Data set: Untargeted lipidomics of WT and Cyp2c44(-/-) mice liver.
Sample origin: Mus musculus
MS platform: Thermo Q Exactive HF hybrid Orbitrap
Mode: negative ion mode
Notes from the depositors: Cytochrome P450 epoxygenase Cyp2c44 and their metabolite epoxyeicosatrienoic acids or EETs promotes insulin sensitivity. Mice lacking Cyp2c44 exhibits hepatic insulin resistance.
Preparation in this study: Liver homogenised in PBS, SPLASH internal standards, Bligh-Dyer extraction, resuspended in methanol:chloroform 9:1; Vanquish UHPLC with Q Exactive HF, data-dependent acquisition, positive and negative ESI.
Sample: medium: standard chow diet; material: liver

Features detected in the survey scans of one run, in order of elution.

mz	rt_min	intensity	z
850.5472	6.92	6.9e5	1
431.1911	6.92	5.7e5	-
393.2425	6.92	4.7e5	-
498.4256	6.92	3.6e5	-
880.5369	6.92	2.3e5	-
420.2612	6.92	1.7e5	-
395.2388	6.92	1.5e5	-
511.3650	6.92	1.5e5	-
619.4219	6.92	1.3e5	-
399.3490	6.92	1.2e5	-
774.4937	6.95	8.5e5	1
385.2970	6.95	3.2e5	-
864.5441	6.95	1.6e5	-
924.5656	6.95	1.5e5	-
768.4834	6.95	1.5e5	-
920.5867	6.95	1.4e5	-
878.5773	6.95	1.3e5	-
353.2707	6.96	1.2e6	1
681.4018	6.96	6.6e5	1
735.3766	6.98	4.2e5	-
425.4024	7.00	9.3e5	1
505.4271	7.00	7.6e5	1
664.4562	7.00	7.5e5	1
890.5462	7.00	6.2e5	1
635.4529	7.00	5.0e5	-
818.5237	7.00	3.9e5	1
395.2810	7.00	3.2e5	-
697.4176	7.00	2.0e5	-
926.5797	7.00	1.9e5	-
874.5474	7.02	1.2e6	1
497.4222	7.02	1.0e6	-
477.3435	7.02	8.3e5	-
439.3073	7.02	4.7e5	-
935.5473	7.02	4.0e5	-
483.4434	7.02	3.7e5	-
479.3374	7.02	3.6e5	-
846.5154	7.02	3.2e5	-
679.5510	7.02	2.9e5	-
535.4375	7.04	1.3e6	1
830.5205	7.04	1.3e6	1
595.4944	7.04	9.3e5	1
450.3362	7.04	8.9e5	-
862.5101	7.04	8.7e5	1
229.1083	7.04	8.2e5	-
521.4578	7.04	7.0e5	1
451.3799	7.04	6.8e5	-
792.4825	7.04	6.6e5	1
625.5047	7.04	6.4e5	-
367.3219	7.04	6.2e5	-
313.2757	7.04	5.9e5	-
852.5034	7.04	5.7e5	1
837.5136	7.04	5.1e5	-
872.5311	7.04	5.1e5	-
505.3465	7.04	5.0e5	-
621.5100	7.04	4.5e5	1
699.4333	7.04	4.5e5	-
569.4792	7.04	4.2e5	-
471.3332	7.04	4.0e5	-
563.4677	7.04	4.0e5	-
639.4080	7.04	3.7e5	-
908.5680	7.04	3.2e5	-
429.2866	7.04	3.1e5	-
575.4685	7.04	3.0e5	-
451.3079	7.04	2.9e5	-
365.3066	7.04	2.8e5	-
824.5090	7.04	2.7e5	-
443.3388	7.04	2.5e5	-
379.2861	7.04	2.5e5	-
419.2295	7.04	2.2e5	-
780.4832	7.04	2.2e5	-
535.4723	7.04	1.9e5	-
665.4269	7.05	1.0e6	1
622.4095	7.05	1.0e6	-
838.5242	7.05	9.0e5	1
826.5264	7.05	7.1e5	1
681.4238	7.05	6.5e5	1
664.3813	7.05	6.2e5	-
881.4982	7.05	6.1e5	1
843.5606	7.05	2.7e5	-
341.1249	7.05	2.0e5	-
609.5097	7.07	1.2e6	1
635.4167	7.07	9.3e5	1
507.4423	7.07	9.2e5	1
447.3335	7.07	9.1e5	-
854.5194	7.07	7.9e5	1
375.1669	7.07	7.2e5	-
651.5205	7.07	7.2e5	1
683.4377	7.07	7.1e5	-
581.4789	7.07	6.7e5	-
665.5360	7.07	6.4e5	1
579.4992	7.07	6.2e5	-
425.3647	7.07	5.5e5	-
637.5050	7.07	5.4e5	-
403.1980	7.07	5.1e5	-
856.5362	7.07	5.0e5	1
411.3488	7.07	4.7e5	-
393.2654	7.07	4.6e5	-
361.1514	7.07	4.5e5	-
431.1931	7.07	4.4e5	-
649.5411	7.07	4.3e5	-
681.5308	7.07	4.2e5	1
587.4320	7.07	4.2e5	1
709.5624	7.07	3.7e5	1
707.5473	7.07	3.6e5	-
477.3048	7.07	3.5e5	-
459.2241	7.07	3.5e5	-
375.2031	7.07	3.5e5	-
483.3332	7.07	3.4e5	-
477.2346	7.07	3.4e5	-
333.1200	7.07	3.2e5	-
271.0827	7.07	3.2e5	-
403.1619	7.07	3.1e5	-
347.1355	7.07	3.1e5	-
417.2138	7.07	3.1e5	-
417.1777	7.07	3.1e5	-
461.2405	7.07	3.0e5	-
663.5207	7.07	3.0e5	-
721.5629	7.07	3.0e5	-
445.2088	7.07	2.9e5	-
391.1983	7.07	2.8e5	-
363.1672	7.07	2.7e5	-
435.1880	7.07	2.7e5	-
683.5446	7.07	2.7e5	-
423.3512	7.07	2.5e5	-
377.1825	7.07	2.4e5	-
749.5942	7.07	2.4e5	-
353.3070	7.07	2.3e5	-
405.1772	7.07	2.2e5	-
581.5149	7.07	2.2e5	-
505.2663	7.07	2.1e5	-
834.4947	7.07	2.1e5	-
447.1883	7.07	2.1e5	-
383.3175	7.07	2.1e5	-
405.2140	7.07	2.1e5	-
633.5111	7.07	2.1e5	-
503.2511	7.07	1.9e5	-
812.5094	7.09	1.2e6	-
770.4984	7.09	1.1e6	1
898.5483	7.09	1.1e6	1
772.5141	7.09	1.1e6	1
836.5100	7.09	1.1e6	-
663.4116	7.09	9.5e5	1
607.4946	7.09	8.2e5	1
265.1481	7.09	7.3e5	-
786.4937	7.09	7.1e5	1
649.4322	7.09	7.0e5	1
802.4918	7.09	6.9e5	-
577.4838	7.09	6.5e5	1
377.2735	7.09	6.3e5	-
419.1932	7.09	5.8e5	-
902.5786	7.09	5.8e5	1
555.4630	7.09	5.8e5	1
329.1614	7.09	5.7e5	-
651.4475	7.09	5.3e5	-
667.4420	7.09	5.3e5	-
381.3383	7.09	5.1e5	-
667.5513	7.09	4.9e5	-
842.5174	7.09	4.9e5	-
359.1720	7.09	4.8e5	-
311.1696	7.09	4.7e5	-
635.5251	7.09	4.6e5	-
549.4532	7.09	4.6e5	-
389.1828	7.09	4.6e5	-
325.1851	7.09	4.5e5	-
653.5355	7.09	4.5e5	-
387.2033	7.09	4.3e5	-
475.3271	7.09	4.1e5	-
829.5069	7.09	3.9e5	-
343.1406	7.09	3.7e5	-
730.4666	7.09	3.6e5	-
465.3960	7.09	3.5e5	-
433.2087	7.09	3.5e5	-
329.1250	7.09	3.5e5	-
431.2292	7.09	3.4e5	-
417.2868	7.09	3.4e5	-
421.2969	7.09	3.4e5	-
481.3921	7.09	3.3e5	-
878.5129	7.09	3.3e5	-
639.5191	7.09	3.3e5	-
401.1828	7.09	3.3e5	-
475.2188	7.09	3.1e5	-
415.1983	7.09	3.1e5	-
725.5573	7.09	3.0e5	-
695.5466	7.09	3.0e5	-
756.4823	7.09	3.0e5	-
447.2245	7.09	3.0e5	-
391.1621	7.09	3.0e5	-
371.1718	7.09	2.9e5	-
739.5731	7.09	2.9e5	-
333.1564	7.09	2.7e5	-
822.4904	7.09	2.6e5	-
870.5128	7.09	2.5e5	-
651.5564	7.09	2.4e5	-
647.4171	7.09	2.3e5	-
297.1537	7.09	2.2e5	-
765.5893	7.09	2.2e5	-
429.2135	7.09	2.1e5	-
445.2451	7.09	2.1e5	-
461.2042	7.09	2.1e5	-
413.1826	7.09	2.0e5	-
497.4586	7.10	1.2e6	1
842.5570	7.10	5.6e5	-
667.4785	7.10	4.4e5	-
896.5293	7.10	3.9e5	-
866.5175	7.10	3.9e5	-
768.4806	7.10	3.0e5	-
309.1743	7.10	2.2e5	-
825.4723	7.12	1.2e6	-
623.4148	7.12	5.3e5	-
949.5296	7.14	8.5e5	1
873.5146	7.14	5.3e5	-
293.1795	7.14	2.6e5	-
202.9514	7.14	1.4e5	-
619.4217	7.16	1.1e6	-
738.4731	7.16	7.5e5	1
214.9692	7.16	5.6e5	-
900.5644	7.16	4.5e5	1
534.3574	7.16	3.9e5	-
447.2881	7.16	1.5e5	-
814.5251	7.18	1.0e6	1
439.4166	7.18	7.2e5	1
800.5093	7.18	2.4e5	-
982.5225	7.18	1.6e5	-
325.2393	7.18	1.5e5	-
200.1196	7.18	1.1e5	-
437.3278	7.20	8.9e5	-
307.2651	7.20	7.0e5	-
876.5634	7.20	6.0e5	-
215.0101	7.20	5.8e5	-
407.1902	7.20	4.6e5	-
764.4891	7.20	3.5e5	1
809.4818	7.20	2.6e5	-
562.4148	7.20	2.2e5	-
755.4702	7.20	2.0e5	-
946.5317	7.20	1.2e5	-
451.3258	7.21	7.7e5	-
737.5997	7.21	7.5e5	-
606.4407	7.21	6.6e5	-
737.5851	7.21	6.0e5	-
877.5091	7.21	5.2e5	-
693.4948	7.21	4.1e5	1
932.5219	7.21	3.2e5	-
874.5117	7.21	2.4e5	-
489.3583	7.21	1.5e5	-
848.5646	7.21	1.3e5	-
804.5081	7.23	1.0e6	1
802.5277	7.23	7.4e5	-
915.5234	7.23	3.3e5	1
904.5926	7.23	2.4e5	-
782.4983	7.23	2.3e5	-
828.5417	7.23	2.3e5	-
789.4719	7.25	8.2e5	1
732.4253	7.25	3.2e5	-
889.5098	7.25	1.7e5	-
709.4905	7.25	1.2e5	-
225.1135	7.25	1.1e5	-
574.4147	7.27	1.1e6	1
369.3382	7.27	9.5e5	1
245.1033	7.27	6.7e5	-
813.5127	7.27	5.5e5	-
539.3598	7.27	5.5e5	-
565.5203	7.27	5.4e5	1
623.5257	7.27	4.4e5	1
752.4879	7.27	3.2e5	-
397.2967	7.27	2.7e5	-
201.1135	7.27	2.2e5	-
439.3227	7.27	2.1e5	-
666.5400	7.27	2.0e5	-
639.4057	7.27	2.0e5	-
239.0926	7.27	2.0e5	-
217.1083	7.27	2.0e5	-
213.1135	7.27	1.9e5	-
511.4734	7.27	1.9e5	-
243.1604	7.27	1.9e5	-
285.2077	7.27	1.8e5	-
657.4169	7.27	1.8e5	-
229.0720	7.27	1.7e5	-
691.5520	7.27	1.7e5	-
636.5292	7.27	1.7e5	-
469.3904	7.27	1.6e5	-
215.1290	7.27	1.6e5	-
721.5630	7.27	1.6e5	-
526.4565	7.27	1.5e5	-
725.5930	7.27	1.5e5	-
693.5311	7.27	1.5e5	-
247.1189	7.27	1.4e5	-
415.1983	7.27	1.4e5	-
683.4718	7.27	1.3e5	-
679.5155	7.27	1.3e5	-
297.1353	7.27	1.3e5	-
215.0566	7.27	1.3e5	-
371.1720	7.27	1.3e5	-
723.5414	7.27	1.3e5	-
765.5897	7.27	1.2e5	-
241.0721	7.27	1.2e5	-
241.1448	7.27	1.2e5	-
203.0565	7.27	1.2e5	-
441.3598	7.27	1.2e5	-
779.6045	7.27	1.2e5	-
269.1035	7.27	1.2e5	-
583.4959	7.27	1.2e5	-
668.5549	7.27	1.2e5	-
449.3646	7.27	1.2e5	-
735.5788	7.27	1.1e5	-
239.1291	7.27	1.1e5	-
623.5609	7.27	1.0e5	-
472.3474	7.29	6.9e5	-
587.4455	7.29	6.7e5	-
509.4573	7.29	3.0e5	1
595.5304	7.29	2.9e5	1
581.5150	7.29	2.9e5	-
614.4652	7.29	2.8e5	1
563.4686	7.29	1.7e5	-
655.4008	7.29	1.7e5	-
229.1447	7.29	1.5e5	-
671.3971	7.29	1.3e5	-
677.5361	7.29	1.3e5	-
673.4116	7.29	1.3e5	-
767.6042	7.29	1.2e5	-
803.5358	7.31	4.5e5	-
818.4996	7.31	2.6e5	-
559.4515	7.31	2.2e5	-
872.5677	7.31	1.9e5	-
681.4948	7.31	1.9e5	-
922.6040	7.33	1.0e6	1
908.5680	7.33	2.9e5	1
714.4730	7.33	2.3e5	-
878.5776	7.33	2.2e5	-
906.6086	7.33	2.1e5	-
411.3126	7.33	1.6e5	-
223.1342	7.33	1.1e5	-
948.6192	7.35	1.0e6	1
832.5361	7.35	7.7e5	-
846.5497	7.35	5.0e5	1
610.4094	7.35	4.7e5	-
451.4162	7.35	4.2e5	1
740.4880	7.35	3.5e5	-
464.3513	7.35	3.3e5	-
926.5788	7.35	2.1e5	-
932.6256	7.35	1.8e5	-
942.5728	7.35	1.5e5	-
453.4323	7.35	1.4e5	-
576.4305	7.37	1.3e6	1
620.4566	7.37	1.0e6	1
582.4145	7.37	8.1e5	-
861.5154	7.37	6.2e5	-
579.3606	7.37	5.9e5	-
890.5557	7.37	4.4e5	1
481.4265	7.39	7.7e5	1
533.4580	7.39	7.2e5	-
647.4161	7.39	1.9e5	-
633.4376	7.39	1.6e5	-
933.4904	7.41	1.0e6	1
216.3766	7.41	9.6e5	2
492.3463	7.41	8.7e5	1
216.3833	7.41	5.7e5	-
965.4289	7.41	5.5e5	1
216.6273	7.41	5.1e5	-
563.5042	7.41	4.9e5	1
618.4409	7.41	3.5e5	-
216.6340	7.41	3.1e5	-
691.4800	7.41	1.5e5	-
605.5153	7.41	1.4e5	-
949.4646	7.41	1.2e5	-
539.4688	7.43	7.6e5	1
508.3563	7.43	6.9e5	1
746.4990	7.43	6.4e5	1
873.5132	7.43	4.2e5	-
465.3405	7.43	3.0e5	-
528.4278	7.43	1.8e5	-
731.4236	7.43	1.4e5	-
443.2479	7.45	6.9e5	-
489.2534	7.45	4.9e5	-
602.4456	7.45	3.3e5	-
802.5005	7.46	7.9e5	1
520.3777	7.46	3.5e5	-
822.4930	7.46	1.6e5	-
642.4230	7.46	1.2e5	-
493.3358	7.48	4.4e5	-
463.4165	7.48	4.2e5	1
848.5092	7.48	4.0e5	1
738.4727	7.48	3.9e5	1
547.4741	7.48	2.4e5	-
657.4154	7.48	1.4e5	-
892.5720	7.50	1.2e6	1
756.5185	7.50	9.0e5	-
355.2861	7.50	4.0e5	-
854.5591	7.50	2.3e5	1
774.5304	7.52	7.1e5	1
830.5198	7.52	6.3e5	1
772.5140	7.52	5.8e5	1
728.4881	7.52	5.3e5	-
936.6192	7.52	3.8e5	1
962.6343	7.52	3.3e5	1
501.4100	7.52	2.5e5	-
786.5081	7.52	1.9e5	1
877.5459	7.52	1.7e5	1
578.4872	7.52	1.1e5	-
553.4846	7.54	6.8e5	1
752.4883	7.54	6.2e5	1
